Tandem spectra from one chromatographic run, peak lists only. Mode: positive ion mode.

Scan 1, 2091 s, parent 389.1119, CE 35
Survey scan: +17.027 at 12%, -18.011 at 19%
mz,intensity
297.003,100
370.921,16
325.271,14
371.677,11
326.269,9
149.163,8
166.960,7
343.122,7
223.081,6
343.994,4
281.117,3
307.295,2

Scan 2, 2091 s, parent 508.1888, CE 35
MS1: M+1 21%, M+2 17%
mz,intensity
445.006,100
462.549,82
370.952,80
223.110,31
297.017,26
461.730,23
166.895,14
149.132,12
281.261,9
207.012,5
490.461,5
426.718,3
425.800,3
449.358,2

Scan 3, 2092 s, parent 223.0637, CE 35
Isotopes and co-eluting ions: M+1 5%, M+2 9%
mz,intensity
207.058,100
208.042,21
209.105,9
182.941,5

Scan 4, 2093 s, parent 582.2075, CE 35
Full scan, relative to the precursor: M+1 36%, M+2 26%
mz,intensity
371.026,100
355.072,15
518.816,12
223.152,7
296.970,4
536.745,3
281.104,2

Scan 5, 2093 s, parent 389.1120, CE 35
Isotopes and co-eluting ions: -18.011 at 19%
mz,intensity
296.920,100
371.133,17
325.038,10
326.100,8
149.104,8
166.985,6
223.121,5
370.341,5
307.324,4
344.063,3
347.977,3
281.076,3

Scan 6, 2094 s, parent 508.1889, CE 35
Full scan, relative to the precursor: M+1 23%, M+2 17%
mz,intensity
462.560,100
371.013,75
445.098,62
444.482,29
296.975,26
223.093,25
149.131,9
166.951,7
461.889,7
281.234,6
240.860,5
461.277,4
490.111,4
433.936,3

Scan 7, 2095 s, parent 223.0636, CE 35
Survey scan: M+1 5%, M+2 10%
mz,intensity
207.080,100
208.035,20
209.061,8
183.044,4
210.200,2

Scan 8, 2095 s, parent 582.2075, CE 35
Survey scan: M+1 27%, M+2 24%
mz,intensity
371.047,100
355.104,19
518.699,16
223.062,5
281.183,3
444.847,3

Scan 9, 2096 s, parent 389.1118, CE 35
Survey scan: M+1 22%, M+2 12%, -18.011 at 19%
mz,intensity
296.994,100
371.222,23
325.040,14
149.066,10
326.178,8
166.923,8
223.080,7
281.177,7
343.144,6
344.166,5
370.365,3
347.858,2
330.356,2

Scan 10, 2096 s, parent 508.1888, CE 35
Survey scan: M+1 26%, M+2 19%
mz,intensity
444.955,100
370.994,60
462.735,47
296.952,36
461.954,36
223.120,21
281.088,11
149.151,6
427.114,4
429.258,3
491.160,3
466.063,2
472.535,2
207.018,2

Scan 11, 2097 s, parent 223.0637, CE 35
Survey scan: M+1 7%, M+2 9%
mz,intensity
207.111,100
208.077,19
209.091,9
182.985,4

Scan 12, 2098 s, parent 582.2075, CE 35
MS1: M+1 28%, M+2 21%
mz,intensity
370.931,100
518.879,14
355.115,13
223.195,4
281.171,3

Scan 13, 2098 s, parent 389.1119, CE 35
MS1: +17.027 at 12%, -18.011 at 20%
mz,intensity
297.116,100
371.103,21
325.101,18
326.171,10
149.090,8
344.044,6
281.085,6
166.823,6
342.984,6
353.141,4
223.192,3

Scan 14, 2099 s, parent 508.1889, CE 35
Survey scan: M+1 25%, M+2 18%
mz,intensity
445.003,100
462.525,87
370.969,65
297.042,38
223.066,25
461.790,23
149.075,9
281.132,6
166.841,6
490.348,5
207.191,4
463.882,3
429.318,2

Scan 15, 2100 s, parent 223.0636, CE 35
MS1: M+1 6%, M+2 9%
mz,intensity
207.076,100
208.086,19
209.058,9
182.959,4

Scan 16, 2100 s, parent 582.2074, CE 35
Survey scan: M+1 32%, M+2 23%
mz,intensity
370.979,100
355.178,16
519.030,11
223.077,3

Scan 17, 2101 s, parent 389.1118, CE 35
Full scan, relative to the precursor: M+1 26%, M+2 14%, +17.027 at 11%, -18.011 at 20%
mz,intensity
297.055,100
371.197,25
325.057,17
149.193,13
326.174,9
166.878,8
281.047,8
370.459,7
343.151,6
223.120,5
344.027,5
133.177,3
361.092,3
304.016,2

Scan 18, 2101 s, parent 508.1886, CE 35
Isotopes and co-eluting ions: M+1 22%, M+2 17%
mz,intensity
445.023,100
370.974,82
461.961,46
296.939,44
223.070,32
444.307,16
149.111,11
166.871,9
281.226,7
489.385,7
427.174,6
425.290,4
249.137,3
490.139,3

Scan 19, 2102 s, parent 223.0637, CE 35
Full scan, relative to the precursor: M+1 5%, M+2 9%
mz,intensity
207.059,100
208.083,19
209.057,10
183.011,5

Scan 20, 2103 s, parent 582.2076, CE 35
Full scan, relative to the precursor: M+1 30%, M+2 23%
mz,intensity
371.123,100
355.008,19
518.871,12
370.457,11
223.069,8
207.215,5
535.849,2
563.833,2

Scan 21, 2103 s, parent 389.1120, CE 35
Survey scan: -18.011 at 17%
mz,intensity
297.038,100
371.064,20
325.222,16
149.133,13
342.925,9
326.099,9
344.065,7
223.016,7
370.433,5
281.161,5
330.139,4
347.944,3

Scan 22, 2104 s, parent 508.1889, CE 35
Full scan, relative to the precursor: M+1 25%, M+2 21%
mz,intensity
444.990,100
462.484,95
371.003,61
296.882,24
223.115,15
166.945,5
281.250,4
490.205,4
467.145,3
499.008,3

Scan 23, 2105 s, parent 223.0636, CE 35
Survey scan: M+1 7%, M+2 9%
mz,intensity
207.103,100
208.118,19
209.054,9
183.089,4

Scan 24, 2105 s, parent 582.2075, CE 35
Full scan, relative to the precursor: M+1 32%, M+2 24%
mz,intensity
370.951,100
355.020,16
518.831,11
223.141,4
564.460,3
535.901,3
297.063,3

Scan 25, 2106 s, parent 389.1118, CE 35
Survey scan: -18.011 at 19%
mz,intensity
296.939,100
371.086,20
149.130,13
343.086,8
325.975,8
166.920,7
324.954,5
223.107,4
281.142,4
344.103,3
370.426,3
151.155,3
348.222,3
307.346,2

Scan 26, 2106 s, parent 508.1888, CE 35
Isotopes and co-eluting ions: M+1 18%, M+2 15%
mz,intensity
445.008,100
371.024,63
462.210,47
462.904,46
296.952,34
223.113,23
149.143,14
281.222,6
498.713,5
467.072,4
489.324,4
166.891,4
207.009,3
460.907,3

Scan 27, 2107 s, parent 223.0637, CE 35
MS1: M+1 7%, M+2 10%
mz,intensity
207.099,100
208.127,18
209.025,9
182.966,5

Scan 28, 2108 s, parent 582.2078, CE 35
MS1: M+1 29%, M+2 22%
mz,intensity
371.031,100
355.104,12
518.688,11
297.085,5
223.098,3
565.367,2
281.100,2

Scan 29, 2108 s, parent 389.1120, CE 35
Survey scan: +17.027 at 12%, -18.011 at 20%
mz,intensity
296.987,100
371.067,13
223.159,7
166.851,7
281.153,5
326.234,5
325.391,4
343.966,4
353.430,4
342.672,4
370.342,3
307.152,3
343.282,2

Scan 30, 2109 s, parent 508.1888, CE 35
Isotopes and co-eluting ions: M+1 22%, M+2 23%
mz,intensity
444.956,100
370.916,70
296.968,30
223.093,26
461.868,21
149.150,16
207.187,7
489.773,4
281.186,4
167.104,4
395.980,3
429.166,3
473.492,3
472.371,3

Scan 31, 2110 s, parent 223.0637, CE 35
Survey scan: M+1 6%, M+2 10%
mz,intensity
207.109,100
208.090,19
209.087,9
183.039,5

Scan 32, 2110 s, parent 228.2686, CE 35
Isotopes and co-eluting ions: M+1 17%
mz,intensity
186.917,100
193.122,86
211.106,59
175.220,47
210.153,31
85.092,11
74.019,5
212.231,4
150.997,4
109.113,4
135.148,3
99.023,3
168.990,2
156.065,2

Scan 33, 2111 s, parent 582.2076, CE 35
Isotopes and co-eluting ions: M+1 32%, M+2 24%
mz,intensity
370.984,100
355.132,14
518.724,8
297.191,6
223.101,5
565.246,3
444.832,2

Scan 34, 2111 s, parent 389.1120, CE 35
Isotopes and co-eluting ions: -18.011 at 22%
mz,intensity
297.006,100
371.102,22
149.160,11
325.184,9
166.854,7
370.394,7
223.127,7
281.090,6
343.181,4
344.073,4
133.038,4
326.268,4
165.157,3

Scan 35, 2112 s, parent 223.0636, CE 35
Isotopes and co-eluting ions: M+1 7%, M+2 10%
mz,intensity
207.071,100
208.059,21
209.086,8
182.958,4

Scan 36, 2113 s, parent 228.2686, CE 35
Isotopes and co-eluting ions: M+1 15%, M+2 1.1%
mz,intensity
193.225,100
186.896,61
211.175,53
71.090,10
85.090,6
109.135,5
155.170,3
134.996,2

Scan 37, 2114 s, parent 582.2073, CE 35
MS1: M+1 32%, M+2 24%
mz,intensity
371.014,100
518.816,16
355.191,13
297.014,6
445.071,5
223.150,4
281.132,4
207.095,3
565.622,2
564.679,2

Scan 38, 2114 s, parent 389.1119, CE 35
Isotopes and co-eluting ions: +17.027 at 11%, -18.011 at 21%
mz,intensity
297.051,100
371.119,26
325.005,13
223.090,11
149.092,9
281.197,8
344.099,6
326.082,5
283.041,5
342.847,5
347.763,4
307.136,3
308.155,2
372.039,2

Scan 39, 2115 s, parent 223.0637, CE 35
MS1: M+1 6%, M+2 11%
mz,intensity
207.092,100
208.139,19
209.066,8
182.968,4
210.086,2

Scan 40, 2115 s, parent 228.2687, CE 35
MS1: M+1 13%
mz,intensity
193.187,100
175.161,69
211.152,60
210.269,53
187.015,42
109.077,7
151.194,5
135.165,2
133.164,2
129.106,2

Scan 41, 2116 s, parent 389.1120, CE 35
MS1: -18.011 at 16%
mz,intensity
297.047,100
371.214,14
149.147,12
166.893,10
325.039,8
343.032,6
223.162,5
326.007,4
281.116,3
344.261,3
372.261,3

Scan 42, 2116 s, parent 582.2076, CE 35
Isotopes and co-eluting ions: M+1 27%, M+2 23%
mz,intensity
370.984,100
355.082,13
518.923,11
222.930,4
297.114,3
281.262,2

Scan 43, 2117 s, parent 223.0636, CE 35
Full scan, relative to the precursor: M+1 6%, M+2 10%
mz,intensity
207.075,100
208.096,20
209.011,10
182.993,5
210.075,2

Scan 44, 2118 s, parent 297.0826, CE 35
mz,intensity
281.087,100
279.195,3

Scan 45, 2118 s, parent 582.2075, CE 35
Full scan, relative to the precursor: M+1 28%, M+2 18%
mz,intensity
370.956,100
355.120,15
518.803,12
223.118,6
297.247,4
444.871,4
536.481,2
281.121,2
535.473,2

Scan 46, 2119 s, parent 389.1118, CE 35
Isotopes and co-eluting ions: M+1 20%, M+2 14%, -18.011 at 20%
mz,intensity
296.942,100
371.275,13
149.156,11
325.243,7
223.010,5
326.209,5
343.044,5
344.198,4
347.827,3
123.104,2
353.253,2

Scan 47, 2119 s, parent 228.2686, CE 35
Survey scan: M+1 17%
mz,intensity
193.155,100
211.213,70
175.125,65
210.237,41
186.857,16
109.142,5
97.128,5
151.157,4
133.146,3
111.101,3
129.015,3

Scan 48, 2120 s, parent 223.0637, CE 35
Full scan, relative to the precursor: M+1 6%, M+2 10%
mz,intensity
207.097,100
208.137,19
209.037,8
183.121,3

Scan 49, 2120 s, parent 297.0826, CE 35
mz,intensity
281.082,100
279.227,2

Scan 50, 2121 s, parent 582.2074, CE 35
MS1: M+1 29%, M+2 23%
mz,intensity
371.077,100
370.447,14
518.925,14
355.161,13
223.196,6
445.076,4
297.092,3
536.288,3
281.123,3

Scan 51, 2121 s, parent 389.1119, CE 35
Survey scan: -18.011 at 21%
mz,intensity
296.994,100
371.095,18
325.025,8
343.988,5
223.259,5
166.910,4
281.117,4
347.959,3
325.808,3
133.171,2

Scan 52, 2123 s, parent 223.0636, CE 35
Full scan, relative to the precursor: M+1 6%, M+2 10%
mz,intensity
207.085,100
208.131,21
209.064,8
183.094,4

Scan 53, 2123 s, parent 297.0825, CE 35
mz,intensity
281.056,100
279.173,3

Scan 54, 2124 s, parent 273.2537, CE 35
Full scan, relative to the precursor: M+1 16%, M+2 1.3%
mz,intensity
228.191,100
255.165,5

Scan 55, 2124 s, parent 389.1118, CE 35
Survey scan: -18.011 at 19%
mz,intensity
297.023,100
371.010,20
149.130,15
166.844,11
326.205,9
223.166,8
343.149,7
325.125,7
281.148,5
133.069,4
352.968,4
313.245,3
370.229,2
343.986,2

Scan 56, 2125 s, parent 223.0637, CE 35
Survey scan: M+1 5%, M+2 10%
mz,intensity
207.100,100
208.104,19
209.073,9
182.986,4

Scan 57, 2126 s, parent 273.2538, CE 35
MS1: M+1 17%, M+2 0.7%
mz,intensity
228.269,100
255.149,3

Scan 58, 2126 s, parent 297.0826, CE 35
mz,intensity
281.065,100
279.214,3

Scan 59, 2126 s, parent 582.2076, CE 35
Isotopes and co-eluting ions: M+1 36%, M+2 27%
mz,intensity
371.012,100
355.091,15
518.729,10
536.426,4
223.106,3
297.110,3

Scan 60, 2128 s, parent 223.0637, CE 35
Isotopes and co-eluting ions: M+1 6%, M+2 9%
mz,intensity
207.046,100
208.092,19
209.034,9
183.039,4

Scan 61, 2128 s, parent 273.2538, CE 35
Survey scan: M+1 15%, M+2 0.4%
mz,intensity
228.208,100
255.136,3

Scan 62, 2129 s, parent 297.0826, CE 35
mz,intensity
281.125,100

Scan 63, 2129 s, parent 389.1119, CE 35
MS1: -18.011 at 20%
mz,intensity
296.946,100
370.941,23
149.079,13
325.178,10
166.971,7
342.993,6
223.213,6
343.969,4
348.035,3
326.256,3

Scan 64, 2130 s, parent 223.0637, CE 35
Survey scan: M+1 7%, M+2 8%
mz,intensity
207.101,100
208.085,18
209.027,9
182.972,4

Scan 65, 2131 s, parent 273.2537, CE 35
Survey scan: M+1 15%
mz,intensity
228.209,100
255.158,3

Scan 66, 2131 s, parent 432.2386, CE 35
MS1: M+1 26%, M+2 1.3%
mz,intensity
387.088,100
281.167,8
369.127,7
267.225,4
263.115,2

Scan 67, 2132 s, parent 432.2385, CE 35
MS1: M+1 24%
mz,intensity
387.083,100
388.199,10
281.092,9
369.064,8
267.023,5
243.979,5
343.136,2

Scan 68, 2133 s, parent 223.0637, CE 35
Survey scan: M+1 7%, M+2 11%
mz,intensity
207.093,100
209.050,9

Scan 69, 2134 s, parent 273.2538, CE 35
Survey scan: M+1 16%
mz,intensity
228.204,100
255.143,3

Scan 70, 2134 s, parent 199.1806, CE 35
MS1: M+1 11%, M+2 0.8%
mz,intensity
100.093,100
117.098,25
157.985,18
72.013,9
181.124,2

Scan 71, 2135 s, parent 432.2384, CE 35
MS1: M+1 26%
mz,intensity
387.138,100
388.067,16
281.045,10
369.153,9
267.282,4
243.937,3
342.987,3
263.160,3

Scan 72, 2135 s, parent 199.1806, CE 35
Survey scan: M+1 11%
mz,intensity
74.103,100
100.041,34
158.034,4
72.102,3

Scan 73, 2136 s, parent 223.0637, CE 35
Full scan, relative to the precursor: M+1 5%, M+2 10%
mz,intensity
207.049,100
209.072,10

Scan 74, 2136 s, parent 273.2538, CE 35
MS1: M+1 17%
mz,intensity
228.199,100
255.147,2

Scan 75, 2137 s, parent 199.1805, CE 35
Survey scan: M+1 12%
mz,intensity
74.070,100
100.064,38
158.989,20
158.049,11
117.085,7

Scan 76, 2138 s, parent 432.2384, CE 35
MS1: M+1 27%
mz,intensity
387.117,100
281.075,8
369.098,7
267.118,4
263.236,2

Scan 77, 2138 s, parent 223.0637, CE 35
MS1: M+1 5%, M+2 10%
mz,intensity
207.054,100
209.039,9

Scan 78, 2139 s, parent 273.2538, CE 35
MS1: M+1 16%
mz,intensity
228.196,100
255.075,4

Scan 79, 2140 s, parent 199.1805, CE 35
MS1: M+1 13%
mz,intensity
74.083,100
100.044,36
158.968,20
158.046,10
117.086,9
72.099,3
157.028,3

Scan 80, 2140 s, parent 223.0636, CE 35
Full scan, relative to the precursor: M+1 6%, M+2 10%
mz,intensity
207.049,100
209.060,9

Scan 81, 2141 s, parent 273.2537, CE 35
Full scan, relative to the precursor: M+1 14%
mz,intensity
228.193,100
255.235,4

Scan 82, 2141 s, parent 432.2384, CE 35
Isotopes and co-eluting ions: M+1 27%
mz,intensity
387.176,100
369.056,12
281.249,8
267.130,4
344.101,3
351.271,3

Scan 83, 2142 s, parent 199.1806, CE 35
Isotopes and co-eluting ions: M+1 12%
mz,intensity
74.099,100
99.999,35
158.940,31
158.078,15
117.152,7
72.023,3
157.067,2
101.123,2

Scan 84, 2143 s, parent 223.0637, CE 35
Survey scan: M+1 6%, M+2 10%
mz,intensity
207.077,100
209.026,9

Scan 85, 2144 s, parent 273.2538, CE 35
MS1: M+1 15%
mz,intensity
228.236,100
255.133,7

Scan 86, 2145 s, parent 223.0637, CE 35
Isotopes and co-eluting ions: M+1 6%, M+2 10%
mz,intensity
207.110,100
208.089,19
209.059,10
183.138,4

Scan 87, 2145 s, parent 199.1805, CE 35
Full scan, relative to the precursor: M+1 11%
mz,intensity
74.046,100
100.070,38
158.096,10
117.116,9
72.064,3

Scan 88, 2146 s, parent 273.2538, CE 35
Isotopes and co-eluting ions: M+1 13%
mz,intensity
228.148,100
254.993,12

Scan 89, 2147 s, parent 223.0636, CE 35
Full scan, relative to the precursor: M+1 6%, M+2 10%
mz,intensity
207.080,100
208.097,19
209.047,9
183.039,4

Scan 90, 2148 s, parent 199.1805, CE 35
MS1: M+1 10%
mz,intensity
74.072,100
100.117,33
158.122,26
117.141,9
181.093,4

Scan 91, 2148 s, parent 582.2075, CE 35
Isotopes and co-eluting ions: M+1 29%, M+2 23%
mz,intensity
370.959,100
518.873,13
355.122,11
207.150,3
223.214,3
445.010,2

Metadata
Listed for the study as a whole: Physcomitrium patens, blank sample
Mass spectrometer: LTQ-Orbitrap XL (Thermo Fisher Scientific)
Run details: organism: Physcomitrium patens; treatment: 34S treatment; strain: Gransden; tissue: gametophore
Study: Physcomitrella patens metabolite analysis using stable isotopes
